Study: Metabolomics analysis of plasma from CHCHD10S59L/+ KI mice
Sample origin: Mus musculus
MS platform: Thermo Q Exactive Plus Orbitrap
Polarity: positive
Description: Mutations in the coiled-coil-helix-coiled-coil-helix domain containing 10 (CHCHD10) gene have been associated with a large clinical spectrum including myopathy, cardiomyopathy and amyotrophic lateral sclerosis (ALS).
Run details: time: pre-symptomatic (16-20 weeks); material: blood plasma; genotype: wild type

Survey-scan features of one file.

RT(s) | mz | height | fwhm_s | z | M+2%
74 | 67.055 | 2.1e7 | 2 | 1 | -
74 | 501.326 | 1.3e7 | 3 | - | -
74 | 537.537 | 1.2e7 | 2 | 1 | 10
74 | 123.117 | 8.3e6 | 4 | - | -
74 | 210.149 | 8.3e6 | 3 | - | -
74 | 124.113 | 4.0e6 | 3 | - | -
74 | 85.066 | 2.6e6 | 3 | - | -
74 | 105.071 | 9.4e6 | 7 | 1 | -
74 | 147.117 | 6.7e6 | 4 | - | -
74 | 83.086 | 4.6e6 | 3 | - | -
74 | 127.112 | 3.8e6 | 3 | - | -
74 | 297.290 | 2.6e6 | 3 | - | -
74 | 160.134 | 2.6e6 | 3 | - | -
75 | 108.089 | 3.0e6 | 3 | - | -
75 | 432.193 | 2.9e6 | 3 | - | -
75 | 174.121 | 2.8e6 | 3 | - | -
75 | 211.157 | 2.7e6 | 2 | - | -
75 | 387.194 | 1.1e7 | 3 | 1 | -
75 | 324.291 | 9.2e6 | 3 | - | -
75 | 310.275 | 5.0e6 | 3 | 1 | -
75 | 141.128 | 2.7e6 | 4 | - | -
75 | 228.233 | 2.4e7 | 3 | - | -
75 | 340.305 | 4.0e6 | 3 | - | -
75 | 269.129 | 2.8e6 | 2 | - | -
75 | 331.191 | 2.8e6 | 9 | - | -
75 | 459.279 | 4.0e6 | 2 | 1 | -
76 | 235.091 | 1.0e7 | 3 | 1 | -
76 | 208.134 | 6.2e6 | 3 | 1 | -
76 | 281.248 | 5.7e6 | 3 | - | -
76 | 169.123 | 4.2e6 | 4 | - | -
76 | 299.260 | 3.1e6 | 3 | - | -
76 | 296.259 | 9.2e8 | 3 | 1 | 2
76 | 298.275 | 1.1e8 | 3 | 1 | 2
76 | 279.233 | 8.0e7 | 3 | 1 | 2
76 | 339.302 | 1.6e7 | 3 | - | -
76 | 233.227 | 1.3e7 | 3 | 1 | -
76 | 251.238 | 8.7e6 | 3 | 1 | -
76 | 318.241 | 8.5e6 | 3 | 1 | -
76 | 156.139 | 8.5e6 | 4 | 1 | -
76 | 245.227 | 8.2e6 | 5 | - | -
76 | 249.106 | 4.9e6 | 3 | 1 | -
76 | 121.102 | 4.6e6 | 11 | - | -
76 | 243.211 | 4.0e6 | 4 | 1 | -
76 | 229.236 | 3.4e6 | 3 | - | -
76 | 280.264 | 1.9e8 | 5 | 1 | -
76 | 263.238 | 2.8e7 | 5 | 1 | 2
76 | 282.244 | 1.5e7 | 3 | 1 | -
76 | 261.222 | 1.5e7 | 4 | 1 | -
76 | 200.201 | 9.5e6 | 3 | 1 | -
76 | 91.055 | 3.6e6 | 2 | - | -
76 | 207.058 | 3.4e6 | 3 | - | -
76 | 277.101 | 6.5e7 | 3 | 1 | 4
76 | 394.354 | 5.0e6 | 3 | - | -
77 | 294.128 | 6.9e6 | 3 | 1 | -
77 | 252.079 | 2.9e6 | 3 | 1 | 42
77 | 270.244 | 2.0e7 | 3 | 1 | -
77 | 278.249 | 2.8e7 | 5 | - | -
77 | 268.228 | 5.3e6 | 3 | 1 | -
77 | 377.327 | 3.8e6 | 3 | - | -
77 | 336.157 | 3.7e6 | 2 | - | -
77 | 292.228 | 4.7e7 | 4 | 1 | -
77 | 435.396 | 1.3e7 | 3 | 1 | -
77 | 237.186 | 9.4e6 | 3 | 1 | -
77 | 341.317 | 6.9e6 | 3 | 1 | -
78 | 310.238 | 6.8e7 | 4 | 1 | 3
78 | 254.212 | 5.5e7 | 3 | 1 | 1
78 | 191.180 | 5.2e6 | 3 | 1 | -
78 | 349.202 | 4.6e6 | 8 | 1 | -
78 | 236.202 | 4.4e6 | 3 | - | -
78 | 275.202 | 4.4e6 | 4 | 1 | -
78 | 219.175 | 3.6e6 | 3 | 1 | -
78 | 478.199 | 2.8e6 | 3 | 1 | -
78 | 268.264 | 2.8e6 | 3 | 1 | -
78 | 380.338 | 2.6e6 | 3 | - | -
78 | 458.349 | 2.6e6 | 3 | 1 | -
78 | 409.380 | 5.3e6 | 3 | 1 | -
78 | 242.212 | 3.4e6 | 2 | - | -
78 | 368.317 | 3.3e6 | 2 | 1 | -
78 | 193.159 | 3.0e6 | 3 | 1 | -
78 | 277.236 | 2.8e6 | 3 | - | -
78 | 240.196 | 7.5e6 | 3 | 1 | -
78 | 175.149 | 3.2e6 | 4 | 1 | -
79 | 228.196 | 2.3e7 | 2 | 1 | -
79 | 312.254 | 1.9e7 | 7 | 1 | -
79 | 276.233 | 1.3e7 | 3 | - | -
79 | 357.312 | 3.2e6 | 3 | 1 | -
79 | 294.244 | 1.0e8 | 6 | 1 | -
79 | 314.270 | 2.0e7 | 3 | 1 | 2
79 | 315.135 | 5.8e6 | 3 | 1 | -
79 | 251.086 | 5.6e6 | 3 | 1 | -
79 | 386.255 | 4.3e6 | 5 | - | -
79 | 328.249 | 3.8e6 | 4 | 1 | -
79 | 390.222 | 3.3e6 | 3 | 1 | -
79 | 144.139 | 2.5e7 | 2 | 1 | -
79 | 438.380 | 8.5e6 | 3 | 1 | -
79 | 214.181 | 7.1e6 | 3 | 1 | -
79 | 203.140 | 3.1e6 | 2 | - | -
80 | 254.095 | 2.5e7 | 2 | 1 | 32
80 | 393.195 | 1.2e7 | 3 | 1 | 32
80 | 326.233 | 6.4e6 | 4 | 1 | -
